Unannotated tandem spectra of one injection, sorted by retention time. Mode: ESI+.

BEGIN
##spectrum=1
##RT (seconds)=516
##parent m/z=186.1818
#mz  Intensity
186.183  100
139.096  8
130.122  7
116.112  15
END

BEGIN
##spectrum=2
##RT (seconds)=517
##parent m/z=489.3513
#mz  Intensity
487.370  74
475.429  34
475.350  23
473.320  37
451.369  23
376.297  26
375.290  100
375.254  33
374.257  30
363.220  35
352.363  30
322.873  36
320.203  29
318.207  24
301.169  21
293.210  23
280.212  24
279.216  26
269.236  26
265.242  34
263.180  32
252.172  28
238.168  30
231.107  23
229.136  29
213.149  23
207.092  23
203.012  34
189.099  30
185.137  45
150.090  28
145.097  24
121.105  24
118.051  26
107.089  30
80.963  23
END

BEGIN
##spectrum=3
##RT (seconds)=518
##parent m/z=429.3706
#mz  Intensity
429.367  100
427.382  6
423.937  3
413.376  8
411.346  7
384.323  5
383.339  5
369.291  6
341.307  6
341.237  5
331.295  6
274.235  7
271.197  5
238.143  6
225.155  5
221.230  4
216.152  5
207.204  3
207.102  5
203.155  5
203.099  6
201.163  12
191.124  6
176.106  5
174.127  6
166.068  5
163.102  7
161.132  3
149.088  4
147.126  6
133.112  5
130.036  9
105.070  6
97.099  6
95.085  3
88.114  12
END

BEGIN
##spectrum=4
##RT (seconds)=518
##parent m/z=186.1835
#mz  Intensity
186.181  100
159.050  12
127.072  5
116.104  13
END

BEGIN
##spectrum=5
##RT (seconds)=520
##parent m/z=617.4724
#mz  Intensity
617.471  100
615.455  62
615.331  12
615.283  10
614.396  11
575.451  8
443.211  8
433.239  8
417.340  8
397.254  9
337.275  7
337.231  12
337.105  9
336.219  11
335.221  34
335.186  10
332.218  12
332.178  7
324.290  7
323.261  12
322.275  9
321.239  19
318.228  7
317.199  14
311.283  7
306.210  9
275.134  8
261.108  7
251.146  8
230.220  7
195.100  11
195.068  12
194.163  9
117.050  7
109.107  15
94.074  11
END

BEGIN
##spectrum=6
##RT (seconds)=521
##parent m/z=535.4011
#mz  Intensity
535.400  51
533.464  16
533.395  27
481.440  8
382.278  11
381.260  35
375.284  40
344.210  7
324.281  12
323.294  51
321.236  7
310.257  9
299.299  7
278.178  9
277.181  11
264.163  20
263.161  100
263.124  13
263.098  7
253.179  14
251.204  14
249.152  11
236.209  8
228.151  10
224.186  8
222.173  7
214.071  7
193.127  8
192.134  8
189.101  7
183.101  14
181.066  8
177.111  8
175.117  8
171.112  8
167.077  7
END

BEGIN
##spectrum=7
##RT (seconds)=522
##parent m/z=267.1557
#mz  Intensity
267.155  100
265.142  13
251.188  14
249.121  9
234.195  11
209.121  9
193.073  9
148.065  14
143.072  8
111.047  12
END

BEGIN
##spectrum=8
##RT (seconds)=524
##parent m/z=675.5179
#mz  Intensity
675.511  100
673.507  50
673.425  12
672.451  7
600.442  5
585.369  7
543.354  6
485.272  7
421.245  7
394.307  7
394.271  10
393.308  29
393.253  6
368.245  6
365.123  9
346.229  8
325.192  6
323.288  10
306.200  8
297.266  6
295.233  7
281.136  7
279.226  5
279.200  7
279.168  6
276.202  6
259.074  7
247.174  6
238.140  7
221.204  7
195.097  7
174.127  6
173.127  6
166.116  8
155.101  6
123.052  7
END

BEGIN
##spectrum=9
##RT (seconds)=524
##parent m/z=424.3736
#mz  Intensity
424.376  100
422.362  14
409.316  10
368.261  10
349.166  10
324.295  12
312.098  10
296.223  13
293.115  9
279.219  11
265.215  11
261.234  14
250.225  18
250.197  13
237.041  12
233.207  9
222.180  9
211.169  12
205.184  9
201.167  14
199.001  24
193.146  13
192.177  13
191.173  9
191.124  16
185.045  18
184.150  10
180.992  14
166.164  14
165.119  12
163.147  8
156.158  16
152.993  11
140.063  14
117.101  15
96.042  13
END

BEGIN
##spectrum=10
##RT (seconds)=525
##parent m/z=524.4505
#mz  Intensity
522.414  13
522.358  18
521.388  13
507.469  15
506.457  41
505.344  18
504.424  15
337.286  10
297.231  11
293.204  10
269.161  10
260.217  29
250.172  10
243.219  10
243.190  14
242.206  64
228.196  13
225.202  20
225.175  13
224.197  100
224.118  10
213.157  13
213.128  11
202.138  10
182.158  13
177.126  11
168.139  10
158.118  13
155.102  21
155.075  11
154.123  22
151.109  11
141.155  11
136.116  11
128.110  13
107.089  10
END

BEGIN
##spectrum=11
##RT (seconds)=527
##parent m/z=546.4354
#mz  Intensity
544.435  100
544.370  37
527.346  28
425.248  31
410.342  33
357.240  29
323.290  56
321.284  35
319.257  38
308.217  49
306.155  33
291.198  59
289.236  42
279.233  35
277.171  71
272.200  34
266.285  33
266.183  45
265.217  75
265.165  51
264.195  68
263.162  55
263.149  42
251.107  46
249.141  28
241.157  43
224.202  29
213.154  38
209.117  36
209.078  46
187.149  49
177.125  45
150.056  32
139.115  37
118.054  51
105.067  31
END

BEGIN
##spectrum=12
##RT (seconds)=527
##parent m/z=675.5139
#mz  Intensity
675.512  100
673.503  74
673.446  23
673.370  8
672.415  8
498.399  8
473.359  7
417.237  6
398.298  8
394.306  8
375.306  7
368.233  7
367.295  6
365.199  6
365.118  9
363.275  6
361.290  6
355.280  7
337.263  6
323.288  12
319.155  6
295.263  6
279.210  10
275.212  6
273.709  6
270.159  6
191.108  7
178.138  7
154.108  7
138.106  6
125.072  8
103.070  8
100.114  15
91.055  7
87.081  6
83.056  8
END

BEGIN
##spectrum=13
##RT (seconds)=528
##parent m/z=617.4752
#mz  Intensity
617.476  100
615.957  5
615.529  7
615.443  19
615.420  19
614.486  8
600.497  5
586.456  5
501.391  6
437.253  5
395.268  5
378.236  5
337.272  12
337.222  5
336.183  6
335.218  32
333.208  7
324.301  6
323.295  13
323.256  5
298.251  5
292.365  5
289.175  6
276.118  6
247.185  7
235.128  7
235.104  5
231.210  6
199.145  5
195.097  16
175.046  6
173.098  5
151.113  6
151.072  5
109.098  5
108.085  7
END

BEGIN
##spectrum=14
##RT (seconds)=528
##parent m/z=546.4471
#mz  Intensity
546.442  100
544.406  34
543.410  22
447.377  43
418.309  19
359.287  17
358.273  16
357.272  22
337.274  20
323.292  28
323.258  16
291.188  24
290.206  24
290.164  16
277.189  20
276.175  17
269.244  20
268.146  20
266.167  17
265.172  16
263.160  34
235.170  21
227.126  17
209.171  16
209.069  29
207.127  18
195.098  17
191.140  16
187.152  20
181.121  17
165.090  16
155.107  19
140.113  18
137.118  19
125.091  16
81.068  16
END

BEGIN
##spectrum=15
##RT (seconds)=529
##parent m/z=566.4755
#mz  Intensity
564.460  35
564.407  14
549.478  16
548.565  14
467.333  13
327.222  11
325.316  12
324.284  22
323.298  35
309.266  11
309.225  19
308.213  14
308.185  11
307.193  11
302.232  12
293.209  13
284.273  11
284.224  66
284.083  11
280.252  13
277.225  11
267.202  14
267.163  12
226.177  100
222.165  11
218.073  13
210.150  11
210.133  15
208.136  20
198.218  13
196.117  12
192.137  20
181.162  13
162.100  15
161.106  18
97.068  11
END

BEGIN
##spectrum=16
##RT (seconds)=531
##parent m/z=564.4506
#mz  Intensity
564.459  100
562.446  9
562.386  10
561.433  11
548.535  7
502.339  7
407.358  8
348.266  8
327.246  7
323.296  8
323.257  7
310.226  7
309.235  9
308.220  15
303.227  7
297.211  7
295.196  10
291.211  7
290.201  24
283.129  7
281.212  8
281.138  6
279.231  8
268.160  6
256.146  6
227.190  10
226.171  14
211.133  11
210.147  9
208.135  8
192.139  19
178.075  7
158.099  6
155.108  8
123.094  6
115.071  6
END

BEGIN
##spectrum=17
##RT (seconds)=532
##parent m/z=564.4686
#mz  Intensity
564.462  100
562.442  14
562.360  8
561.515  9
561.432  13
548.542  8
330.152  9
325.205  13
309.230  11
308.162  7
297.223  7
295.230  9
290.209  27
282.227  8
281.176  8
280.232  12
279.234  12
273.154  8
264.191  7
248.172  7
239.236  9
233.214  7
233.163  7
211.153  8
210.150  10
208.122  9
205.122  14
198.181  7
195.132  7
192.138  30
181.120  9
173.096  8
171.139  8
155.070  8
152.107  7
81.071  7
END

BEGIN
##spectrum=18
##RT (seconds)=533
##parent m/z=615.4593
#mz  Intensity
615.460  100
613.492  4
613.450  15
613.415  6
474.368  4
355.211  4
337.264  5
337.204  5
335.261  12
335.226  9
334.204  7
333.204  10
333.129  5
332.239  4
322.274  9
321.279  14
321.219  7
315.218  5
313.211  5
313.164  5
306.200  5
299.053  6
297.079  5
278.212  7
277.220  10
251.165  6
251.090  4
245.226  4
225.024  4
213.132  4
179.151  5
157.091  5
155.108  6
151.116  4
137.088  4
95.086  5
END

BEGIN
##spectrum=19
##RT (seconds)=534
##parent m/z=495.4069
#mz  Intensity
495.414  4
493.456  3
493.388  15
475.392  4
411.366  4
395.325  4
337.176  4
324.299  18
323.295  39
323.226  7
321.280  10
298.288  4
297.287  5
297.222  5
291.230  4
279.228  4
239.174  6
239.148  7
224.206  5
223.210  4
223.173  5
215.134  4
214.152  11
214.130  6
213.148  100
211.175  4
199.141  7
195.136  4
181.113  5
179.184  4
169.138  4
158.119  4
153.089  4
141.097  5
111.084  3
91.043  4
END

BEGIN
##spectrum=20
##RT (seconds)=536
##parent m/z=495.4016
#mz  Intensity
495.396  15
493.403  29
493.361  20
493.337  15
492.306  10
480.428  10
475.370  19
444.388  12
380.317  11
324.310  19
324.200  11
323.292  76
322.281  11
321.280  69
298.210  15
297.251  19
293.247  15
269.248  10
263.209  22
261.177  9
242.174  14
241.239  15
240.191  16
239.164  15
234.167  17
214.156  29
213.187  16
213.150  100
213.115  27
199.115  11
186.151  11
184.120  11
177.119  10
175.148  14
142.099  14
112.068  9
END

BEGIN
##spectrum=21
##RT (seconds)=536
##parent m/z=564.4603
#mz  Intensity
562.426  99
561.448  75
561.417  78
550.453  51
549.421  46
438.377  62
392.295  41
390.262  42
364.277  48
326.232  68
324.284  50
310.316  41
309.217  72
298.249  62
291.217  62
290.183  43
289.158  44
284.217  63
282.262  46
281.247  80
281.181  58
266.244  43
263.200  52
263.141  47
252.232  47
247.155  41
226.184  62
224.203  43
220.100  57
211.140  56
207.175  79
175.111  42
166.117  62
165.124  49
154.122  100
118.134  41
END

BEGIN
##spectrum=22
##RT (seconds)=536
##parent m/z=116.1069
#mz  Intensity
116.104  100
116.082  12
END

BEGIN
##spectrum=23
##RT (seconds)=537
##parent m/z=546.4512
#mz  Intensity
544.423  100
543.377  84
444.349  33
375.285  32
371.237  41
349.295  43
323.287  43
295.234  44
295.203  68
292.234  50
279.239  61
277.223  35
277.179  36
268.184  40
265.230  42
265.188  42
264.182  72
251.120  31
245.234  35
245.187  43
237.216  53
236.162  44
231.188  34
209.204  38
204.144  43
189.116  41
177.131  44
170.118  37
165.122  37
165.092  51
164.070  44
163.141  32
125.134  35
121.105  39
107.070  38
83.083  43
END

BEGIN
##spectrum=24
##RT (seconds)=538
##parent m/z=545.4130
#mz  Intensity
543.418  35
542.421  14
525.402  17
525.297  13
502.383  13
486.375  17
447.373  13
429.369  45
391.279  20
383.236  29
371.345  14
363.318  19
337.324  19
336.200  15
319.222  23
319.177  25
318.212  20
318.158  14
317.205  100
308.236  27
299.195  13
297.249  29
297.226  29
291.176  17
282.209  16
279.227  36
277.180  40
267.116  16
264.225  28
264.191  22
261.154  26
253.181  16
202.144  22
165.093  30
151.114  18
124.085  14
END

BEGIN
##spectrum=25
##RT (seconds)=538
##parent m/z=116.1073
#mz  Intensity
116.236  5
116.107  100
116.069  29
115.097  24
END

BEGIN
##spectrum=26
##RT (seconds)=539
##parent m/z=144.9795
#mz  Intensity
144.981  100
121.957  41
115.017  20
100.076  18
99.079  16
END

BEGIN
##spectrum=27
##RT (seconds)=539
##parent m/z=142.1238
#mz  Intensity
125.094  100
123.067  75
END

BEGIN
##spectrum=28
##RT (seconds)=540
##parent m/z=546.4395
#mz  Intensity
546.443  100
544.378  19
531.428  20
483.352  17
455.314  18
412.386  15
378.336  21
377.327  17
356.292  19
347.265  26
321.286  16
319.234  28
317.213  16
309.173  17
308.212  30
295.239  17
295.206  20
293.212  15
287.266  16
279.214  17
277.222  29
277.196  20
265.223  26
264.192  17
207.141  20
195.138  18
193.126  18
189.189  19
189.112  80
177.131  17
171.105  16
125.072  17
123.118  27
117.093  17
95.033  17
81.074  31
END

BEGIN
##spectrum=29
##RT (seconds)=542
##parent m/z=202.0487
#mz  Intensity
202.046  100
188.070  19
END

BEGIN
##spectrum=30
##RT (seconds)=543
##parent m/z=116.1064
#mz  Intensity
116.107  100
116.082  57
115.072  16
END

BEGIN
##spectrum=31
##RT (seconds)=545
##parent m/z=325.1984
#mz  Intensity
325.197  100
323.286  11
323.197  7
310.215  6
235.118  11
213.055  12
195.108  8
189.113  16
184.177  7
171.136  6
155.151  10
146.067  10
END

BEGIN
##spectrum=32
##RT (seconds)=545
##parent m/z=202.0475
#mz  Intensity
202.048  100
87.030  15
END

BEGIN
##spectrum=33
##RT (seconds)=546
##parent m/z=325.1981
#mz  Intensity
325.201  100
323.289  12
323.200  12
265.187  11
261.895  18
251.203  10
241.143  11
240.123  14
225.740  7
207.179  10
END

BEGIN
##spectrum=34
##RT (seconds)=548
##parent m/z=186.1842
#mz  Intensity
186.186  100
145.018  4
116.106  10
END

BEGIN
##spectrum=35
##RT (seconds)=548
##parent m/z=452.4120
#mz  Intensity
452.408  100
450.421  3
450.389  2
450.360  3
436.392  2
435.395  3
435.343  2
434.386  4
434.290  5
423.232  3
379.330  2
378.339  10
378.305  4
367.198  4
353.316  3
352.316  10
296.263  3
293.202  4
283.277  3
278.242  6
277.888  2
270.252  3
270.196  2
254.208  3
254.108  3
248.202  2
228.158  3
225.108  3
199.090  5
184.118  4
181.116  3
173.109  3
155.111  3
152.109  4
101.100  4
95.084  2
END

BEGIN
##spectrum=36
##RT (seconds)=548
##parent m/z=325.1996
#mz  Intensity
325.197  100
323.335  3
323.262  12
323.176  5
323.142  6
322.962  6
308.254  6
307.273  3
292.208  5
291.178  9
289.179  11
275.198  8
269.132  6
243.021  2
205.112  8
197.109  4
159.117  8
155.100  7
END

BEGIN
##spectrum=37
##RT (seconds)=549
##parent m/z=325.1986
#mz  Intensity
325.197  100
323.295  6
323.252  17
323.208  2
307.188  5
306.253  6
279.221  4
269.147  4
249.153  5
225.101  4
224.195  8
224.153  4
209.160  6
139.099  4
116.068  5
83.088  9
END

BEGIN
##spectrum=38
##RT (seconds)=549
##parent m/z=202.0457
#mz  Intensity
202.046  100
132.105  25
126.931  7
END

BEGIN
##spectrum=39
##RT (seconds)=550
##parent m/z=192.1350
#mz  Intensity
192.138  100
166.050  15
151.100  17
122.095  14
107.890  4
106.069  10
105.070  27
88.889  7
END

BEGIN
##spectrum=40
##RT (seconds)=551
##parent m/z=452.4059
#mz  Intensity
452.406  100
450.372  8
436.343  6
435.403  5
434.412  4
433.249  5
431.395  5
414.255  6
410.210  5
395.386  6
379.333  6
378.338  9
378.305  8
359.141  5
352.314  9
352.270  5
351.359  5
324.290  5
309.260  7
296.257  5
278.251  4
250.256  5
235.205  6
227.120  4
208.149  7
190.123  6
190.063  5
180.853  9
173.113  7
171.124  6
149.134  7
143.118  4
125.090  6
100.110  5
96.089  7
95.076  9
END

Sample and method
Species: Homo sapiens
Instrument: maXis
This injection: treatment: decomposition of donor body outdoors; method: reverse phase C18, positive ESI, maXis II; material: skin swab; clinical group: deceased; extract: 80% methanol
Title: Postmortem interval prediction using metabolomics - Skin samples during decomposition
